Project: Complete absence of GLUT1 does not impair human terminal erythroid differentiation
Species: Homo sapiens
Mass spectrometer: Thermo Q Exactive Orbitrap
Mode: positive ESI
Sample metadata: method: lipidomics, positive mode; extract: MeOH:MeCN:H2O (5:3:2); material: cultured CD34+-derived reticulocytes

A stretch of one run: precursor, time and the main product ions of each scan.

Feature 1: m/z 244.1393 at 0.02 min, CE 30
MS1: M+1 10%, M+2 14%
- Small, 0-15%: 61.018, 92.101, 101.951, 124.024, 143.055, 160.046, 161.029, 163.960, 184.082
- Large, 15-100%: 101.009, 119.019, 137.029, 142.035, 161.066, 179.076

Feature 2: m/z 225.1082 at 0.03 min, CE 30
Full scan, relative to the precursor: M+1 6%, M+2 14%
- Small, 0-15%: 57.912, 92.105, 101.950, 110.919, 124.025, 137.030, 165.051, 184.081
- Large, 15-100%: 101.009, 119.019, 142.035, 160.045, 161.066, 179.076

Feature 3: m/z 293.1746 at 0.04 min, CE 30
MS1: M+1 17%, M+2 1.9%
- Small, 0-15%: 55.987, 59.903, 175.031, 188.868, 264.990
- Large, 15-100%: 101.060, 237.112, 293.174

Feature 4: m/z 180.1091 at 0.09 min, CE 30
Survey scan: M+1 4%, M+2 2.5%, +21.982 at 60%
- Large, 15-100%: 56.966, 59.061, 121.035, 131.896, 171.827

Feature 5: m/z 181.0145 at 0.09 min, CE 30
- Small, 0-15%: 60.973, 123.081, 139.988, 140.991, 158.012, 168.018
- Large, 15-100%: 98.976, 116.973, 116.986, 134.996

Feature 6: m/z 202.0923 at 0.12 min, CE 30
- Large, 15-100%: 94.047, 102.092, 114.957, 118.967, 119.019, 123.837, 142.035, 160.045, 161.066, 179.076, 184.133

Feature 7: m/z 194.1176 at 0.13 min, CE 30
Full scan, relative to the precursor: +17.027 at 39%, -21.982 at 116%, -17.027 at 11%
- Large, 15-100%: 69.021, 102.986, 135.044, 194.117

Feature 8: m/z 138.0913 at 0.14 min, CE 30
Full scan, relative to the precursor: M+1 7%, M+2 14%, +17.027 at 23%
- Small, 0-15%: 52.529, 53.747, 54.901, 60.270, 62.223, 70.703, 120.688
- Large, 15-100%: 138.091

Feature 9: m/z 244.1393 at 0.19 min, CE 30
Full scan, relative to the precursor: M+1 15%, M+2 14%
- Small, 0-15%: 79.029, 92.103, 101.950, 124.025, 143.055, 145.839, 146.963, 171.839, 179.038
- Large, 15-100%: 101.009, 119.019, 137.029, 142.035, 160.046, 161.066, 179.076

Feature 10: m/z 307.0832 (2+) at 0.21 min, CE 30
- Small, 0-15%: 131.045, 140.017, 142.050, 162.022, 199.070, 209.005, 211.020, 233.059, 243.043, 257.076, 355.074
- Large, 15-100%: 76.040, 84.045, 130.050, 177.033, 179.048, 231.043, 235.020

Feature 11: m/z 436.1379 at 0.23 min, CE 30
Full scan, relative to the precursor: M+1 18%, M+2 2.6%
- Large, 15-100%: 76.022, 80.948, 81.034, 83.050, 92.102, 98.078, 162.021, 164.930, 179.049, 199.991, 209.117, 233.058, 257.949, 259.947, 288.980, 376.033

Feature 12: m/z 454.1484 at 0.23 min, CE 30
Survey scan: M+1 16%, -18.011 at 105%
- Large, 15-100%: 51.955, 74.086, 74.918, 81.034, 92.105, 111.045, 164.930, 168.878, 179.048, 180.903, 220.067, 238.831, 244.870, 302.827, 442.025

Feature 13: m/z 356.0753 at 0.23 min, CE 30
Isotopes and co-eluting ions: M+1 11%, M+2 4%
- Small, 0-15%: 60.017, 76.040, 81.945, 107.911, 108.846, 120.004, 130.049, 133.882, 138.906, 164.930, 186.787, 196.865, 198.863
- Large, 15-100%: 80.948, 82.945

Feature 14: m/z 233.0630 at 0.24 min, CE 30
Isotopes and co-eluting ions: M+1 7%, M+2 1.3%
- Small, 0-15%: 82.946, 112.896, 114.893, 130.086, 215.052
- Large, 15-100%: 233.063

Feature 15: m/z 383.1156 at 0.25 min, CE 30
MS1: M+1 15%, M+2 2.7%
- Large, 15-100%: 203.052

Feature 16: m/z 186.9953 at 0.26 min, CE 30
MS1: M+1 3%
- Large, 15-100%: 104.993

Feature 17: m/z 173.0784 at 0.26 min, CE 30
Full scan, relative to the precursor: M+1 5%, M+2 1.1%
- Small, 0-15%: 96.922, 98.919, 112.896, 114.893, 132.077
- Large, 15-100%: 173.078

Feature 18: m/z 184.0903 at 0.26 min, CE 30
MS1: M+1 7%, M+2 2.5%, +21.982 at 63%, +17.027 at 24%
- Small, 0-15%: 82.946, 119.019, 124.937
- Large, 15-100%: 125.021, 142.948, 184.094

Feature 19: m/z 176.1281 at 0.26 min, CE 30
- Small, 0-15%: 60.082, 62.983, 117.055, 132.021, 135.003, 158.030
- Large, 15-100%: 86.994, 134.019, 176.128

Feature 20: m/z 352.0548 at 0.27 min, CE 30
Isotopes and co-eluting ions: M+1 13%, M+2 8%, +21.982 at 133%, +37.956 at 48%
- Small, 0-15%: 112.896, 174.014, 176.040, 189.025, 227.041, 273.045
- Large, 15-100%: 104.993, 105.996, 120.003, 186.995, 187.999, 205.986, 223.012, 301.041, 307.033, 334.044, 335.028, 352.055

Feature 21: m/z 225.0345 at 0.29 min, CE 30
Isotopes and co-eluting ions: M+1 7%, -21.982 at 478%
- Small, 0-15%: 62.983, 135.003, 207.097
- Large, 15-100%: 82.946, 104.993, 116.993, 164.930

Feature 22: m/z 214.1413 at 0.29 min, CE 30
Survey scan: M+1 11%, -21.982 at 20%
- Small, 0-15%: 165.996
- Large, 15-100%: 214.141

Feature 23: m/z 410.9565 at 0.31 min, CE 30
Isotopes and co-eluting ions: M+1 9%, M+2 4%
- Small, 0-15%: 80.948, 96.922, 112.896, 114.893, 128.954, 164.920, 164.948, 204.922, 246.867, 246.950, 247.003, 268.997, 352.223
- Large, 15-100%: 82.946, 104.993, 186.912, 186.995, 268.914

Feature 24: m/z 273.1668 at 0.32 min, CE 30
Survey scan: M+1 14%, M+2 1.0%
- Small, 0-15%: 62.982, 92.105, 114.893, 116.891, 191.077
- Large, 15-100%: 273.167

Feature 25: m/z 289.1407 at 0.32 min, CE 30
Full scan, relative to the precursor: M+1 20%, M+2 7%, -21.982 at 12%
- Small, 0-15%: 62.982, 68.042, 92.104, 102.983, 103.976, 104.993, 112.896, 114.893, 141.106, 207.049, 219.978, 220.779
- Large, 15-100%: 289.139

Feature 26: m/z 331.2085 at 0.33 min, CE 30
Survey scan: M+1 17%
- Small, 0-15%: 89.082, 104.993, 149.162, 278.864, 305.243
- Large, 15-100%: 331.209

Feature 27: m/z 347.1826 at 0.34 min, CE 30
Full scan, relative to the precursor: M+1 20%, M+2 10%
- Small, 0-15%: 92.103, 96.929, 131.885, 204.885
- Large, 15-100%: 347.183

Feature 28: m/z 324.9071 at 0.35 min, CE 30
- Small, 0-15%: 52.045, 57.054, 62.983, 78.956, 92.105, 104.992, 150.094, 161.055, 242.876, 243.024, 269.811, 304.792
- Large, 15-100%: 144.928, 160.901, 267.096

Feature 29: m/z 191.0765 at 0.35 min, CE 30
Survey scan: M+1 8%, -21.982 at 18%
- Small, 0-15%: 92.103, 130.101, 135.080, 149.063, 149.097, 159.921
- Large, 15-100%: 149.023, 191.077

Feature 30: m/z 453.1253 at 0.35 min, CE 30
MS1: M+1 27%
- Small, 0-15%: 57.965, 78.957, 104.063, 112.896, 127.117, 144.927, 342.756
- Large, 15-100%: 142.948, 355.149, 371.123

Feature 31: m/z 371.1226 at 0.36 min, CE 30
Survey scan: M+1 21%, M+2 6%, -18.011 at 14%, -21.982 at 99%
- Small, 0-15%: 59.061, 62.983, 78.956, 91.058, 92.104, 174.997, 176.134, 196.878, 271.108, 275.165, 285.011, 286.923
- Large, 15-100%: 371.123

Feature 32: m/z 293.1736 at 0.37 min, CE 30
- Small, 0-15%: 111.044, 136.940, 152.068, 153.055, 181.049, 191.107, 219.101, 229.157, 233.153, 247.168, 265.179, 275.164
- Large, 15-100%: 57.071, 112.896, 128.954, 209.117, 237.111, 293.173

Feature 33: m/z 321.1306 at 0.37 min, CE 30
- Large, 15-100%: 53.996, 62.983, 83.036, 92.103, 96.922, 164.930, 180.904, 186.913, 202.885, 220.897, 260.844, 321.131

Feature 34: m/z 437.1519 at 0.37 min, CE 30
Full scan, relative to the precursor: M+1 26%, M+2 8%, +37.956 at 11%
- Small, 0-15%: 62.982, 92.103, 96.922, 124.140, 135.080, 159.069, 199.070, 255.134, 258.105, 355.195
- Large, 15-100%: 355.149

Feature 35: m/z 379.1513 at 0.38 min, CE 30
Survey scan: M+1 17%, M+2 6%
- Large, 15-100%: 92.102, 320.157, 379.151

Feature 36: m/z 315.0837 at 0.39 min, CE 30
- Large, 15-100%: 59.061, 92.104, 196.877, 255.113, 260.948, 282.729

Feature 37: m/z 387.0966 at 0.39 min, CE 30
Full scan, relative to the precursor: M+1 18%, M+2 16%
- Large, 15-100%: 62.893, 90.955, 96.931, 126.071, 387.098

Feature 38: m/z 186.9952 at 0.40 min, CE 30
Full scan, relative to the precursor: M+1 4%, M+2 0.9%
- Large, 15-100%: 104.993

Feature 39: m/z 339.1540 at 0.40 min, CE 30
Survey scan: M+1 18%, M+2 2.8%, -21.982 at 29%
- Small, 0-15%: 91.927, 92.101, 118.993, 122.049, 283.092
- Large, 15-100%: 62.983, 339.154

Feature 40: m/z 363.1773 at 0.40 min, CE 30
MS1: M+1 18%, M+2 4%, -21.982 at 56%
- Small, 0-15%: 67.882, 70.066, 79.930, 92.101, 104.993, 124.078, 180.900, 269.144
- Large, 15-100%: 363.179

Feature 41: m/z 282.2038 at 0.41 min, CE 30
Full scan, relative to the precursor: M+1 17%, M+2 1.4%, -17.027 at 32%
- Small, 0-15%: 92.103, 104.993, 131.930, 150.064, 199.990, 266.170
- Large, 15-100%: 250.177, 282.203

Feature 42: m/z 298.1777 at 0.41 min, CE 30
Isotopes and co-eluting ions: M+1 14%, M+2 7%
- Large, 15-100%: 57.071, 70.888, 102.859, 131.043, 136.062

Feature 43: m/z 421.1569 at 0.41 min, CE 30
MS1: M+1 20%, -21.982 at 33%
- Small, 0-15%: 93.027, 144.984
- Large, 15-100%: 62.983, 339.154

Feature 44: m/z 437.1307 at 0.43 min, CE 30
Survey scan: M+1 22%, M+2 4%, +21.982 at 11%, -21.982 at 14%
- Small, 0-15%: 62.982, 142.112, 146.191, 210.121, 404.380
- Large, 15-100%: 78.956, 92.104, 142.948, 339.154, 355.124

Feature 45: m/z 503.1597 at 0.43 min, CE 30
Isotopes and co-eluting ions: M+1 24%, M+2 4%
- Small, 0-15%: 50.955, 58.968, 59.061, 92.102, 236.178, 313.347
- Large, 15-100%: 62.983, 144.985, 339.154

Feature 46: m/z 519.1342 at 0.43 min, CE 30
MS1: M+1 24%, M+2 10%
- Large, 15-100%: 59.061, 62.982, 78.956, 92.101, 189.085, 211.883, 339.154, 355.125, 419.082

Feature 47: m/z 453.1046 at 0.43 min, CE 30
- Large, 15-100%: 53.973, 78.956, 94.930, 118.070, 194.215, 222.044, 230.201, 242.771, 371.114, 404.404

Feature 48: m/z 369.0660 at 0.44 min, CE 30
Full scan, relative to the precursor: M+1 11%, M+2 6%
- Large, 15-100%: 59.061, 79.890, 120.966, 155.103, 205.060, 208.164, 296.082, 332.357

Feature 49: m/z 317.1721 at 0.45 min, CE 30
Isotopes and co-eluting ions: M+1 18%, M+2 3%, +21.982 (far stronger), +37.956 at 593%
- Small, 0-15%: 56.976
- Large, 15-100%: 92.105, 132.006, 136.940, 156.006, 173.033, 180.926, 196.878, 206.759, 299.161, 317.171

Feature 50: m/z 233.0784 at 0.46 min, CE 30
- Small, 0-15%: 150.018, 192.043
- Large, 15-100%: 113.084, 130.086, 132.006, 132.991, 173.033, 191.043, 233.081

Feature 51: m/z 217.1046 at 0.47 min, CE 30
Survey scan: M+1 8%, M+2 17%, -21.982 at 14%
- Small, 0-15%: 65.000, 92.104, 108.960, 134.928, 137.909, 152.939
- Large, 15-100%: 217.104

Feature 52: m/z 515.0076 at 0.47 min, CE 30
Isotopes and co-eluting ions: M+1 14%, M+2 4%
- Small, 0-15%: 51.926, 52.060, 92.104, 168.023, 193.964
- Large, 15-100%: 104.993, 186.995, 268.999

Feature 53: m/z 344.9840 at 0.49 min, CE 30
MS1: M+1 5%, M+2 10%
- Small, 0-15%: 53.044, 76.890, 92.101, 94.930, 98.919, 202.887, 220.897, 233.970, 241.093, 270.938
- Large, 15-100%: 104.993, 262.981

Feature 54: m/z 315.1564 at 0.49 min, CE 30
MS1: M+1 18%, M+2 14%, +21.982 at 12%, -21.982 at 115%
- Large, 15-100%: 50.995, 52.994, 66.963, 87.124, 92.100, 184.853, 212.202, 223.001

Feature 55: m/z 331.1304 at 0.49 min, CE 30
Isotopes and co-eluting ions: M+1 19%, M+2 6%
- Large, 15-100%: 92.104, 104.993, 184.958

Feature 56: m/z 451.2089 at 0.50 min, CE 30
- Large, 15-100%: 50.941, 105.925, 116.062, 125.911, 132.023, 159.972, 207.103, 294.104, 300.703, 371.979, 410.865

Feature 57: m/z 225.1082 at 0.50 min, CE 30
- Small, 0-15%: 74.914, 92.102, 104.992, 124.025, 137.029, 164.930, 165.053, 209.860
- Large, 15-100%: 101.009, 119.019, 142.035, 160.045, 161.066, 179.076

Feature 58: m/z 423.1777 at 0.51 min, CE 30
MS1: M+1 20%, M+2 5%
- Large, 15-100%: 60.892, 164.100, 218.106, 334.053, 347.257, 372.862, 423.177

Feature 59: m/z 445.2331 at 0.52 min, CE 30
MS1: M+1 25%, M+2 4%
- Small, 0-15%: 110.945, 277.013, 408.051
- Large, 15-100%: 59.061

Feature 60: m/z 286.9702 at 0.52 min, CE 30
- Large, 15-100%: 92.103, 100.076, 122.964, 144.928, 171.149

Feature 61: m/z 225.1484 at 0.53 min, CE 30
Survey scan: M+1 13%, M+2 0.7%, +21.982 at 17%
- Small, 0-15%: 57.071, 101.009, 119.019, 124.024, 137.029, 142.035, 160.045, 161.066, 179.076, 210.125
- Large, 15-100%: 225.148

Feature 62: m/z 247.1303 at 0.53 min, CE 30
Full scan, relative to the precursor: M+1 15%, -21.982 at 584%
- Small, 0-15%: 108.985, 110.015, 172.795
- Large, 15-100%: 82.945, 92.104, 104.993, 164.930, 247.131

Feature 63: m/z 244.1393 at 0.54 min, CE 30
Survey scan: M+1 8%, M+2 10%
- Small, 0-15%: 82.999, 89.918, 150.837, 171.958, 203.052
- Large, 15-100%: 101.009, 119.019, 137.029, 142.035, 160.045, 161.066, 179.076

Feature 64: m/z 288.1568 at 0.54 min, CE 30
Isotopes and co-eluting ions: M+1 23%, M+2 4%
- Small, 0-15%: 59.353, 120.725, 164.931, 172.385
- Large, 15-100%: 104.993, 247.130

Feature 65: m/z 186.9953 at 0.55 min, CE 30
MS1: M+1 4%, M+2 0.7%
- Large, 15-100%: 104.993

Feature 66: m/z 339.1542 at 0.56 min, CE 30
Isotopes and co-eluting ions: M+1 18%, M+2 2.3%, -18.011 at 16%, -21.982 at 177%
- Large, 15-100%: 62.982, 92.102, 221.117, 283.090, 339.154

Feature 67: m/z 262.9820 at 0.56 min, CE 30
- Small, 0-15%: 54.070, 62.904, 174.928, 246.118
- Large, 15-100%: 92.103, 98.920, 104.993, 119.019, 142.948, 161.066, 164.930, 179.076, 180.904

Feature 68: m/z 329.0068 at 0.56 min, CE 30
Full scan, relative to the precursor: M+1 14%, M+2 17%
- Small, 0-15%: 76.019, 78.956
- Large, 15-100%: 98.985, 104.993, 186.912, 247.003

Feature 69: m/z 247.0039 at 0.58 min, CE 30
- Small, 0-15%: 59.038, 85.946, 92.104, 190.125, 197.161
- Large, 15-100%: 82.946, 104.993, 164.930

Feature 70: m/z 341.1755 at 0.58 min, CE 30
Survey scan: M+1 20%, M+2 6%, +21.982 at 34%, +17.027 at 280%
- Small, 0-15%: 92.104, 194.033, 224.758, 299.062
- Large, 15-100%: 341.175

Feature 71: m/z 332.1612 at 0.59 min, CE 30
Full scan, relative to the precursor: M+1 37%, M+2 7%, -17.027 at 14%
- Large, 15-100%: 56.897, 57.086, 174.031, 192.041, 211.811, 245.929

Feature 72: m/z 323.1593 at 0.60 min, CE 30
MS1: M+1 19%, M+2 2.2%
- Small, 0-15%: 92.105, 104.933, 104.993
- Large, 15-100%: 323.159

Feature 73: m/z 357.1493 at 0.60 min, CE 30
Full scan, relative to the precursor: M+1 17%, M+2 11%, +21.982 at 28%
- Large, 15-100%: 53.309, 69.145, 100.032, 126.632, 155.645, 280.637

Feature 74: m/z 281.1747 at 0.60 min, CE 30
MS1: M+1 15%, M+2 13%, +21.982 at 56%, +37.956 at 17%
- Small, 0-15%: 130.016, 233.161
- Large, 15-100%: 57.071, 104.993, 137.096, 179.106
